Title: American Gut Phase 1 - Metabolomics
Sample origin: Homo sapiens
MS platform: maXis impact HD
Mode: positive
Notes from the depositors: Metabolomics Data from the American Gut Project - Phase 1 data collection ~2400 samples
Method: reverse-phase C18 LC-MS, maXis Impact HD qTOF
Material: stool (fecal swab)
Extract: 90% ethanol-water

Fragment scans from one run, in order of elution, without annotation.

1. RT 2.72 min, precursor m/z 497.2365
• 497.237 560
• 495.242 999

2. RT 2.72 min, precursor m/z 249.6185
• 233.070 412
• 227.106 999
• 207.055 352
• 205.089 401
• 196.089 150
• 189.043 265
• 183.077 263
• 163.030 223
• 161.064 387
• 145.017 310

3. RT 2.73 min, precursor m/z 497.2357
• 497.237 446
• 495.241 999

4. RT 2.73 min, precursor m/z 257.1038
• 257.104 999
• 249.044 278
• 205.018 227
• 204.072 189
• 182.058 330
• 179.003 192
• 174.071 201
• 147.037 362
• 138.033 307
• 89.061 431

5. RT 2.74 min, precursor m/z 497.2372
• 497.239 175
• 495.241 999
• 438.239 22
• 437.235 103

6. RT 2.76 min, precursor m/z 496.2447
• 496.243 999
• 438.243 48
• 437.236 432

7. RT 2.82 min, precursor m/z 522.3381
• 522.336 51
• 520.333 844
• 505.313 58
• 504.310 218
• 503.306 999
• 221.138 83
• 177.112 221
• 134.090 50
• 133.086 516
• 89.059 528

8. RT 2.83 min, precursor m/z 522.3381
• 522.341 45
• 520.333 837
• 505.311 46
• 504.309 224
• 503.306 999
• 265.164 44
• 221.137 64
• 177.112 234
• 133.086 528
• 89.059 488

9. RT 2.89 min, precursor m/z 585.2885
• 585.289 999
• 583.294 699
• 539.267 25
• 481.260 18

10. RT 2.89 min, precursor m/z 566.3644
• 566.366 57
• 564.359 999
• 548.334 155
• 547.332 646
• 265.163 29
• 221.138 41
• 177.113 134
• 133.086 361
• 89.059 324
• 87.044 34

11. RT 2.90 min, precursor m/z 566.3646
• 566.363 52
• 564.358 999
• 549.338 38
• 548.337 161
• 547.332 701
• 265.164 30
• 221.138 65
• 177.112 163
• 133.085 393
• 89.059 372

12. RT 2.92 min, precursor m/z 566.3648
• 566.367 66
• 564.359 999
• 549.331 31
• 548.337 166
• 547.333 587
• 221.137 33
• 177.112 173
• 133.085 397
• 89.059 389
• 87.045 36

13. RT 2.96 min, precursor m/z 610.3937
• 610.390 80
• 608.386 999
• 592.363 112
• 591.358 458
• 221.138 27
• 177.111 117
• 134.088 26
• 133.085 346
• 89.059 331
• 87.044 31

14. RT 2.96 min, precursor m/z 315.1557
• 315.157 999
• 293.143 127
• 277.097 47
• 271.129 37
• 251.080 60
• 233.070 89
• 218.099 79
• 207.054 53
• 196.086 37
• 189.042 52

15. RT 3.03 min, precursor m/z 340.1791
• 340.180 999
• 338.177 50
• 337.667 11
• 311.089 6
• 272.134 7
• 250.090 6
• 221.136 9
• 133.086 23
• 131.072 10
• 90.065 9

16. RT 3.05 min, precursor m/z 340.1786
• 340.179 999
• 338.672 8
• 338.173 44
• 337.668 8
• 322.122 6
• 286.822 5
• 265.086 6
• 234.073 7
• 188.100 7
• 89.060 26

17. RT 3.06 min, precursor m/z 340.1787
• 340.178 999
• 338.175 47
• 337.676 14
• 330.192 13
• 221.137 13
• 210.130 11
• 166.094 11
• 144.075 15
• 142.060 15
• 89.058 20

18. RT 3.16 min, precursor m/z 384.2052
• 384.205 999
• 382.197 41
• 381.697 70
• 373.720 26
• 210.117 35
• 177.111 26
• 166.089 48
• 144.078 33
• 133.085 70
• 89.059 87

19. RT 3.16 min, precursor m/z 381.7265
• 373.215 927
• 277.093 291
• 233.067 244
• 232.130 460
• 210.117 473
• 188.102 549
• 166.091 519
• 144.078 432
• 133.085 935
• 89.058 999

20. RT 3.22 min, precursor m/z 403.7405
• 395.227 500
• 254.143 345
• 232.129 225
• 221.133 247
• 210.118 181
• 188.101 241
• 166.091 382
• 144.078 314
• 133.084 883
• 89.060 999

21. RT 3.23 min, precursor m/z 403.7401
• 395.727 209
• 395.224 485
• 251.082 284
• 210.116 306
• 188.105 741
• 177.110 482
• 166.090 583
• 144.077 288
• 133.087 770
• 89.059 999

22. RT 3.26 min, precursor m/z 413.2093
• 413.210 999
• 402.724 77
• 221.141 111
• 210.117 78
• 188.100 85
• 177.112 171
• 133.086 262
• 103.037 131
• 89.059 178
• 80.056 101

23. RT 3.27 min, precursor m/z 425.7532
• 417.742 479
• 417.240 904
• 276.152 336
• 232.129 427
• 210.115 411
• 177.110 377
• 166.090 542
• 144.077 505
• 133.085 686
• 89.059 999

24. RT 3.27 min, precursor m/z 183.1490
• 183.151 579
• 159.969 128
• 156.136 999
• 155.970 97
• 141.957 186
• 131.975 72
• 130.964 61
• 119.085 56
• 111.077 75
• 97.969 309

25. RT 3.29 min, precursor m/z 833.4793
• 833.471 999
• 831.489 23
• 831.378 26
• 830.546 30
• 829.517 37
• 811.579 18
• 579.058 18
• 417.131 26
• 394.065 26
• 89.059 56

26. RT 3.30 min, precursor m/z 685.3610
• 685.360 999
• 683.426 13
• 682.393 20
• 604.901 14
• 569.162 14
• 353.428 15
• 266.894 14
• 262.979 12
• 205.974 13
• 154.080 14

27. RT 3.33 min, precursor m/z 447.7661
• 439.255 958
• 436.776 328
• 254.143 509
• 210.116 541
• 188.103 669
• 177.113 530
• 166.090 569
• 144.076 265
• 133.085 999
• 89.058 683

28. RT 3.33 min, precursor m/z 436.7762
• 435.220 310
• 221.142 205
• 210.115 143
• 199.124 150
• 188.106 242
• 177.112 595
• 166.092 340
• 144.078 224
• 133.086 971
• 89.059 999

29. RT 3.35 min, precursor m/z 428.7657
• 239.147 113
• 199.129 275
• 177.112 396
• 175.094 175
• 168.108 178
• 133.084 786
• 124.081 108
• 102.068 135
• 89.059 999
• 81.069 167

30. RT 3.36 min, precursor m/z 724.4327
• 724.437 999
• 658.310 77
• 582.944 71
• 525.521 75
• 481.269 71
• 369.402 94
• 233.076 94
• 133.087 196
• 131.071 79
• 89.056 71

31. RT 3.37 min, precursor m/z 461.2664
• 243.151 145
• 221.140 318
• 199.126 276
• 188.101 211
• 177.113 443
• 166.090 447
• 155.099 219
• 144.075 254
• 133.086 999
• 89.059 852

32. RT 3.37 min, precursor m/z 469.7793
• 461.764 417
• 461.268 770
• 450.276 313
• 417.241 207
• 210.122 204
• 177.109 762
• 166.086 427
• 144.078 436
• 133.085 934
• 89.058 999

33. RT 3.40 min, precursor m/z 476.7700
• 475.251 586
• 468.255 586
• 218.104 500
• 210.121 651
• 188.105 608
• 177.110 966
• 161.053 554
• 133.086 999
• 103.073 597
• 89.063 500

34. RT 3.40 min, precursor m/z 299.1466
• 299.147 999
• 283.173 91
• 266.169 76
• 212.956 63
• 208.946 66
• 179.087 71
• 136.054 58
• 121.066 71
• 115.957 104
• 85.065 63

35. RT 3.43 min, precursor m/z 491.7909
• 483.278 419
• 276.152 180
• 254.147 149
• 188.100 468
• 177.112 452
• 144.078 248
• 133.086 999
• 103.040 139
• 89.058 559
• 80.053 180

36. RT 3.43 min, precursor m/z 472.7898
• 265.171 188
• 221.137 384
• 199.124 172
• 177.113 741
• 155.103 242
• 146.091 153
• 133.086 999
• 124.082 153
• 89.059 765
• 80.055 287

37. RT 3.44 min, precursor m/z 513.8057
• 505.799 486
• 505.296 505
• 502.818 302
• 254.141 306
• 210.117 819
• 188.100 419
• 177.112 603
• 166.089 544
• 133.085 999
• 89.059 709

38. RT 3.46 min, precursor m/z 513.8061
• 505.798 602
• 505.296 396
• 276.158 320
• 221.137 320
• 210.118 336
• 188.103 951
• 177.112 631
• 166.090 314
• 133.084 999
• 89.060 919

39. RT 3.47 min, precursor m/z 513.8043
• 505.797 549
• 505.294 619
• 254.142 465
• 221.135 356
• 188.101 353
• 177.112 999
• 166.088 380
• 144.078 417
• 133.085 812
• 89.058 993

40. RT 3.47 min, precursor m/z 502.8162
• 501.262 388
• 293.115 164
• 232.134 161
• 221.138 289
• 199.125 192
• 177.114 794
• 133.085 661
• 103.042 369
• 102.068 245
• 89.059 999

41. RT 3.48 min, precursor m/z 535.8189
• 535.818 704
• 527.804 537
• 527.306 480
• 221.138 124
• 210.121 239
• 193.049 143
• 177.114 301
• 166.091 149
• 133.084 999
• 89.058 355

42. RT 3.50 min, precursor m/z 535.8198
• 535.821 317
• 527.808 224
• 527.311 393
• 254.144 224
• 188.100 204
• 177.114 269
• 175.095 190
• 133.084 999
• 89.058 806
• 87.046 226

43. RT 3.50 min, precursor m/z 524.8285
• 523.274 543
• 232.128 210
• 221.138 386
• 188.104 216
• 177.109 695
• 166.092 224
• 133.083 525
• 131.072 290
• 89.058 999
• 87.042 325

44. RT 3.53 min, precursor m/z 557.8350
• 557.831 999
• 549.320 414
• 254.139 268
• 232.126 280
• 221.135 392
• 210.120 372
• 188.104 300
• 177.113 337
• 133.085 352
• 89.059 302

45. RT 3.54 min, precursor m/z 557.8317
• 557.824 578
• 549.316 399
• 254.146 304
• 221.137 273
• 210.116 239
• 177.113 376
• 144.077 251
• 133.085 946
• 102.068 251
• 89.060 999

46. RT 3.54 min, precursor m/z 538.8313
• 538.833 182
• 276.155 191
• 221.136 270
• 199.125 778
• 177.112 999
• 155.097 315
• 134.094 281
• 133.085 823
• 102.069 270
• 89.058 851

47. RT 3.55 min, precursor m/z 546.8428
• 545.288 276
• 254.143 98
• 243.152 256
• 232.128 167
• 221.139 145
• 177.111 455
• 166.089 107
• 133.085 999
• 89.058 368
• 87.045 161

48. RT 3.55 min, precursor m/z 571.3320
• 568.293 291
• 309.195 216
• 232.131 352
• 210.116 354
• 188.103 378
• 177.107 635
• 166.092 378
• 133.085 809
• 131.071 233
• 89.059 999

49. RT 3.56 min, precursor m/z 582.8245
• 582.825 999
• 580.343 185
• 579.851 202
• 572.323 76
• 571.841 119
• 571.328 122
• 188.106 131
• 144.077 150
• 133.086 158
• 89.061 240

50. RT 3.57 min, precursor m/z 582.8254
• 582.826 999
• 580.843 128
• 580.348 263
• 579.854 354
• 571.839 166
• 571.337 156
• 563.268 160
• 254.141 235
• 133.084 303
• 89.059 190

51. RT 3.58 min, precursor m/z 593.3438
• 593.342 317
• 590.318 364
• 589.810 749
• 254.144 479
• 210.113 246
• 177.113 651
• 166.089 273
• 133.087 999
• 124.080 375
• 89.058 969

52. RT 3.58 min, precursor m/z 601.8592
• 601.858 999
• 600.302 321
• 593.849 376
• 593.335 392
• 254.138 259
• 221.139 329
• 177.113 599
• 144.077 435
• 133.086 658
• 89.058 294

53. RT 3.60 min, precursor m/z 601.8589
• 601.858 999
• 593.849 357
• 593.340 714
• 298.168 333
• 221.139 258
• 210.115 266
• 177.116 674
• 144.075 468
• 133.086 900
• 89.058 353

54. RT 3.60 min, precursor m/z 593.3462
• 593.351 130
• 309.182 105
• 221.139 130
• 210.118 326
• 188.105 189
• 177.112 488
• 166.090 116
• 144.075 146
• 133.085 619
• 89.059 999

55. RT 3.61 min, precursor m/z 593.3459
• 593.350 174
• 265.166 174
• 221.138 269
• 190.126 165
• 177.112 438
• 155.094 186
• 144.077 372
• 133.085 999
• 89.059 529
• 87.043 307

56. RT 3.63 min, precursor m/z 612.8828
• 611.323 500
• 353.215 129
• 309.187 152
• 232.130 229
• 221.140 275
• 177.112 565
• 144.078 145
• 133.084 999
• 102.068 182
• 89.059 819

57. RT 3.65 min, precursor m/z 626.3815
• 624.033 294
• 623.032 999
• 541.014 58
• 287.945 57
• 247.933 50
• 221.137 98
• 199.126 64
• 177.113 113
• 133.085 214
• 89.060 131

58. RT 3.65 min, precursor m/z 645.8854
• 645.886 999
• 644.014 320
• 637.871 180
• 637.363 155
• 635.392 157
• 210.116 160
• 178.113 165
• 144.079 287
• 133.085 687
• 89.059 305

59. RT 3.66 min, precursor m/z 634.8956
• 633.344 555
• 633.290 147
• 631.356 152
• 254.141 138
• 221.143 171
• 177.113 251
• 144.078 125
• 133.085 999
• 89.060 335
• 87.042 169

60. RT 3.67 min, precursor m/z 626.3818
• 624.036 376
• 623.033 999
• 622.030 108
• 541.006 89
• 478.996 58
• 269.935 46
• 221.138 50
• 199.126 53
• 133.085 88
• 89.060 114

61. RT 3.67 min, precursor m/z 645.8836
• 645.890 650
• 644.017 537
• 637.385 500
• 436.951 354
• 254.150 322
• 210.115 467
• 199.134 559
• 177.114 924
• 133.081 387
• 89.057 999

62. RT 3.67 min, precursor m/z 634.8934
• 633.341 586
• 254.141 225
• 243.154 205
• 232.135 202
• 177.117 758
• 144.078 260
• 133.086 931
• 103.038 345
• 89.059 999
• 80.053 264

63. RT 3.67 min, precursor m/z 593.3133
• 593.314 999
• 591.310 60
• 490.210 59
• 398.444 77
• 318.316 62
• 315.157 59
• 298.959 67
• 212.889 60
• 163.024 56
• 89.060 56

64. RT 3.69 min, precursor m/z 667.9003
• 667.903 999
• 664.388 186
• 659.391 265
• 656.894 193
• 349.186 197
• 276.154 172
• 221.141 204
• 177.115 337
• 133.087 283
• 89.060 809

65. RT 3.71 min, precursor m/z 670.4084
• 668.403 255
• 667.905 195
• 663.906 168
• 361.962 136
• 221.136 293
• 199.126 293
• 177.110 627
• 133.084 999
• 102.069 138
• 89.057 204

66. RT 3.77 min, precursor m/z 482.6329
• 421.252 242
• 215.129 709
• 199.121 239
• 188.101 210
• 177.114 869
• 144.076 272
• 133.086 999
• 124.081 393
• 102.066 325
• 89.059 748

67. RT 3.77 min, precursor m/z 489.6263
• 431.227 471
• 319.133 331
• 276.154 408
• 221.140 387
• 177.112 605
• 166.092 696
• 155.098 309
• 133.084 999
• 89.060 844
• 80.055 317

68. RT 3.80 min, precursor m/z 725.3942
• 725.398 999
• 641.534 60
• 575.016 57
• 533.271 69
• 498.897 65
• 496.410 71
• 391.962 60
• 195.081 64
• 177.112 55
• 133.085 117

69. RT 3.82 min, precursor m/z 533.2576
• 533.257 999
• 483.275 45
• 481.269 37
• 476.255 38
• 402.988 38
• 221.144 42
• 210.125 64
• 133.087 198
• 99.989 53
• 89.059 148

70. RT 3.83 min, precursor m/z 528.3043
• 528.302 760
• 526.282 262
• 221.140 302
• 215.128 999
• 177.112 391
• 144.076 308
• 133.084 720
• 102.072 167
• 89.059 760
• 80.053 202

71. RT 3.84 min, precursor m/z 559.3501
• 559.355 121
• 542.328 38
• 541.322 164
• 523.311 168
• 303.182 87
• 259.154 144
• 216.133 59
• 215.128 999
• 125.094 35
• 89.059 69

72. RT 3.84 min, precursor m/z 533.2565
• 533.260 999
• 531.274 83
• 363.161 58
• 199.121 77
• 177.113 149
• 133.085 191
• 124.078 70
• 89.059 158
• 87.042 62
• 80.053 62

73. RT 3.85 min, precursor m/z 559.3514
• 559.352 94
• 557.310 72
• 541.326 130
• 523.312 165
• 347.202 66
• 303.184 64
• 259.154 116
• 216.133 112
• 215.128 999
• 125.096 47

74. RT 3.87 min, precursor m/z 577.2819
• 577.282 999
• 575.318 38
• 575.095 51
• 555.965 37
• 519.265 59
• 349.184 33
• 335.013 32
• 161.093 34
• 160.042 31
• 133.977 31

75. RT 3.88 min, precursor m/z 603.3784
• 603.379 183
• 585.351 164
• 568.343 76
• 567.336 170
• 347.211 85
• 303.180 99
• 259.153 118
• 216.132 155
• 215.128 999
• 133.085 132

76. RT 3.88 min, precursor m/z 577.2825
• 577.285 999
• 520.291 53
• 519.286 80
• 481.253 47
• 295.169 44
• 236.158 52
• 185.116 48
• 177.113 80
• 133.087 92
• 89.059 75

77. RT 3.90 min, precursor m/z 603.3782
• 603.379 205
• 586.351 72
• 585.344 166
• 567.331 111
• 303.180 138
• 259.155 148
• 216.129 75
• 215.128 999
• 133.085 79
• 89.060 75

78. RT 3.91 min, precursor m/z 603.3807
• 601.331 78
• 585.343 249
• 567.334 146
• 391.229 71
• 259.152 209
• 216.129 230
• 215.128 999
• 197.117 68
• 133.084 114
• 89.059 83

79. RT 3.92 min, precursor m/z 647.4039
• 647.401 177
• 629.373 160
• 611.363 99
• 303.176 90
• 259.154 110
• 216.131 133
• 215.128 999
• 197.117 61
• 133.087 151
• 89.060 79

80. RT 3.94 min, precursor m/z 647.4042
• 647.401 195
• 629.372 81
• 611.355 63
• 347.205 51
• 303.182 123
• 259.152 133
• 216.131 136
• 215.127 999
• 133.086 84
• 89.058 68

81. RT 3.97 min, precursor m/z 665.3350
• 665.338 999
• 661.099 53
• 607.327 162
• 530.940 50
• 507.960 47
• 437.245 46
• 422.264 49
• 375.199 49
• 319.140 64
• 133.087 79

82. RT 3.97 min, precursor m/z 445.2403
• 445.240 999
• 413.211 78
• 386.889 85
• 356.359 78
• 286.910 88
• 239.144 83
• 227.960 88
• 191.047 85
• 135.095 75
• 89.058 98

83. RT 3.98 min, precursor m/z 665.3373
• 665.336 999
• 663.355 192
• 487.116 83
• 332.317 99
• 301.026 85
• 203.142 93
• 191.077 85
• 175.134 91
• 166.091 83
• 115.963 93

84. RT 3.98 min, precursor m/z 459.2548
• 459.251 999
• 457.114 50
• 431.262 50
• 412.912 52
• 354.700 65
• 295.196 56
• 210.111 57
• 151.068 59
• 99.042 50
• 89.060 126

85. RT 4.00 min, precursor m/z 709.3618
• 709.364 999
• 706.414 61
• 651.353 64
• 522.262 49
• 434.958 39
• 434.090 45
• 243.018 45
• 218.101 39
• 215.122 60
• 170.071 44

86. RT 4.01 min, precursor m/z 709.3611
• 709.360 999
• 707.386 123
• 706.007 75
• 628.163 62
• 495.189 69
• 347.001 75
• 291.092 89
• 178.930 60
• 177.109 65
• 102.972 60

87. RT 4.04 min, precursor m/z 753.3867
• 753.388 999
• 751.438 83
• 729.935 111
• 695.374 107
• 663.644 67
• 631.186 71
• 545.230 65
• 349.180 81
• 295.716 89
• 154.992 65

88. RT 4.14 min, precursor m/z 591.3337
• 591.332 999
• 588.344 61
• 329.310 39
• 199.131 114
• 177.114 87
• 155.100 36
• 133.084 90
• 124.083 66
• 96.040 35
• 89.059 86

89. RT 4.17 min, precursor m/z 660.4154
• 660.410 529
• 643.392 97
• 625.380 127
• 273.169 239
• 229.142 999
• 214.880 99
• 210.119 135
• 139.114 147
• 133.088 191
• 89.061 135

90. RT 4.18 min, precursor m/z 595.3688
• 593.349 104
• 593.305 98
• 592.338 129
• 589.995 102
• 331.220 83
• 200.135 144
• 199.131 999
• 146.090 81
• 136.999 87
• 109.110 106

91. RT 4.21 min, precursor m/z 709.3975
• 709.396 999
• 706.457 44
• 317.877 44
• 307.014 44
• 245.010 49
• 196.894 46
• 191.025 62
• 157.092 51
• 139.032 60
• 79.971 55

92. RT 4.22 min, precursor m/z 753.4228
• 753.423 999
• 751.336 44
• 750.899 39
• 750.410 37
• 671.278 41
• 655.295 39
• 586.978 35
• 503.881 37
• 273.173 33
• 255.102 33

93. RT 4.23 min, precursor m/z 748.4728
• 748.482 370
• 725.141 283
• 446.212 307
• 437.184 307
• 317.200 346
• 230.144 378
• 229.145 999
• 221.139 260
• 151.094 291
• 89.058 330

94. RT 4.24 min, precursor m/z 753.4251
• 753.428 999
• 739.043 91
• 602.022 91
• 565.975 67
• 387.117 85
• 353.714 67
• 265.855 200
• 213.948 93
• 170.948 80
• 123.996 75

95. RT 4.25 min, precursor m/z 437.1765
• 437.182 999
• 377.162 136
• 344.927 48
• 243.161 46
• 236.137 63
• 235.134 288
• 175.123 60
• 147.076 45
• 143.104 74
• 139.113 55

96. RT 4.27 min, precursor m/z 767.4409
• 767.435 999
• 746.061 122
• 713.003 142
• 707.782 116
• 695.082 129
• 456.212 106
• 431.091 99
• 357.202 96
• 234.157 109
• 199.130 155

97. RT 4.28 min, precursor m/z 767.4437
• 767.438 999
• 765.408 110
• 763.500 69
• 687.427 77
• 671.047 66
• 582.207 96
• 437.223 81
• 348.244 77
• 200.136 197
• 195.110 66

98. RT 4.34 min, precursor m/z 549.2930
• 549.289 999
• 547.312 539
• 363.164 116
• 330.176 116
• 325.152 138
• 243.153 163
• 175.083 163
• 146.092 172
• 133.085 197
• 117.094 110

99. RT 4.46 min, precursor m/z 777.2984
• 777.292 999
• 752.421 111
• 703.705 92
• 699.341 109
• 581.203 111
• 492.545 111
• 291.045 100
• 153.131 90
• 143.107 174
• 133.086 114

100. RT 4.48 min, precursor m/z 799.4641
• 799.470 999
• 751.947 74
• 719.445 70
• 626.866 70
• 499.194 62
• 429.117 107
• 399.045 64
• 381.222 74
• 193.047 60
• 136.972 66
